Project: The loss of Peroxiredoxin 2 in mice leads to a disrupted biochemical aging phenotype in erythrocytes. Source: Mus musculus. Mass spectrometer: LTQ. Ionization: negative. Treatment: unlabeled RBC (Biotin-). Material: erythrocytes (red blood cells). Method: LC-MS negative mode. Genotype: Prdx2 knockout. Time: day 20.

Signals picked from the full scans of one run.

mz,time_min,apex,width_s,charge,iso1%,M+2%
221.1,3.59,3.4e3,2,-,-,-
246.6,3.59,1.5e3,2,-,-,-
328.2,3.59,1.4e3,6,-,-,-
447.8,3.59,1.4e3,3,-,-,-
222.2,3.59,1.3e3,3,-,-,-
287.2,3.59,9.8e2,3,-,-,-
273.0,3.60,1.5e3,4,-,-,-
345.0,3.60,1.5e3,1,-,-,-
274.3,3.60,1.3e3,2,-,-,-
417.1,3.60,1.2e3,3,-,-,-
458.6,3.60,1.2e3,3,1,38,-
329.0,3.61,1.3e3,9,-,-,-
502.6,3.61,1.1e3,5,-,-,-
370.6,3.61,1.0e3,6,-,-,-
448.9,3.61,9.8e2,4,-,-,-
246.1,3.62,2.1e3,1,-,-,-
266.5,3.62,1.6e3,4,-,-,-
505.8,3.62,1.3e3,2,-,-,-
298.7,3.62,1.1e3,5,-,-,-
331.5,3.62,9.9e2,8,-,-,-
303.6,3.62,1.2e3,4,-,-,-
491.2,3.62,9.9e2,4,-,-,-
469.1,3.63,5.8e3,2,1,34,-
513.0,3.63,4.6e3,3,1,33,-
329.8,3.63,1.6e3,2,-,-,-
264.3,3.63,1.3e3,21,-,-,-
487.5,3.63,1.2e3,4,-,-,-
310.6,3.63,9.8e2,4,-,-,-
302.5,3.64,1.1e3,6,-,-,-
120.3,3.65,3.1e3,13,-,-,-
286.8,3.65,1.7e3,9,-,-,-
224.1,3.65,1.1e3,5,-,-,-
500.1,3.65,1.1e3,5,-,-,-
342.8,3.65,9.8e2,4,-,-,-
221.1,3.65,3.4e3,2,-,-,-
506.1,3.65,1.6e3,8,-,-,-
554.6,3.66,1.1e3,4,-,-,-
394.6,3.66,1.0e3,9,-,-,-
332.6,3.67,1.0e3,11,-,-,-
272.3,3.67,1.0e3,9,-,-,-
451.6,3.67,9.6e2,3,-,-,-
246.8,3.68,1.9e3,4,-,-,-
494.3,3.68,1.3e3,3,1,52,-
539.6,3.68,1.0e3,4,-,-,-
325.3,3.68,3.0e3,2,-,-,-
524.1,3.68,1.5e3,5,-,-,-
237.1,3.68,1.1e3,8,-,-,-
502.0,3.68,1.0e3,2,-,-,-
308.7,3.69,1.4e3,11,-,-,-
341.3,3.69,1.3e3,4,-,-,-
439.5,3.69,1.2e3,7,-,-,-
478.3,3.69,1.1e3,7,-,-,-
464.3,3.69,1.1e3,3,-,-,-
540.4,3.69,1.0e3,11,-,-,-
496.4,3.69,1.0e3,7,-,-,-
504.6,3.69,9.7e2,2,-,-,-
507.0,3.70,1.1e3,3,-,-,-
433.5,3.71,1.6e3,2,-,-,-
412.2,3.71,1.3e3,2,-,-,-
342.3,3.71,1.2e3,3,-,-,-
257.2,3.71,1.6e3,4,-,-,-
441.0,3.71,1.5e3,3,-,-,-
436.5,3.71,1.1e3,5,-,-,-
236.5,3.71,1.0e3,5,-,-,-
466.3,3.71,9.8e2,4,-,-,-
493.6,3.72,1.6e3,3,-,-,-
434.4,3.72,1.6e3,11,1,35,-
298.2,3.72,1.0e3,4,-,-,-
345.0,3.72,1.0e3,4,-,-,-
530.6,3.72,1.0e3,5,-,-,-
443.5,3.73,1.5e3,4,-,-,-
451.6,3.73,1.3e3,2,-,-,-
265.1,3.73,1.3e3,3,-,-,-
426.6,3.74,1.2e3,6,-,-,-
562.8,3.74,1.1e3,5,-,-,-
216.2,3.74,1.1e3,5,-,-,-
327.2,3.74,9.7e2,5,-,-,-
144.4,3.75,4.7e3,5,-,-,-
278.3,3.75,1.4e3,10,-,-,-
408.8,3.75,1.2e3,2,-,-,-
379.3,3.75,1.1e3,3,-,-,-
429.8,3.75,1.1e3,2,-,-,-
417.0,3.75,1.7e3,11,-,-,-
370.7,3.75,1.5e3,8,-,-,-
350.6,3.77,2.0e3,11,1,25,-
447.0,3.77,1.6e3,4,-,-,-
536.5,3.77,1.3e3,4,-,-,-
415.4,3.77,1.2e3,6,-,-,-
446.3,3.77,1.2e3,2,-,-,-
369.1,3.77,1.0e3,4,-,-,-
245.7,3.77,1.0e3,4,-,-,-
418.2,3.78,1.7e3,5,-,-,-
387.1,3.78,1.3e3,5,-,-,-
434.7,3.78,1.6e3,5,-,-,-
252.4,3.78,1.1e3,3,-,-,-
462.0,3.78,1.0e3,4,-,-,-
482.5,3.78,9.8e2,11,-,-,-
400.9,3.79,1.2e3,15,-,-,-
524.5,3.79,1.1e3,6,-,-,-
206.1,3.79,1.1e3,3,-,-,-
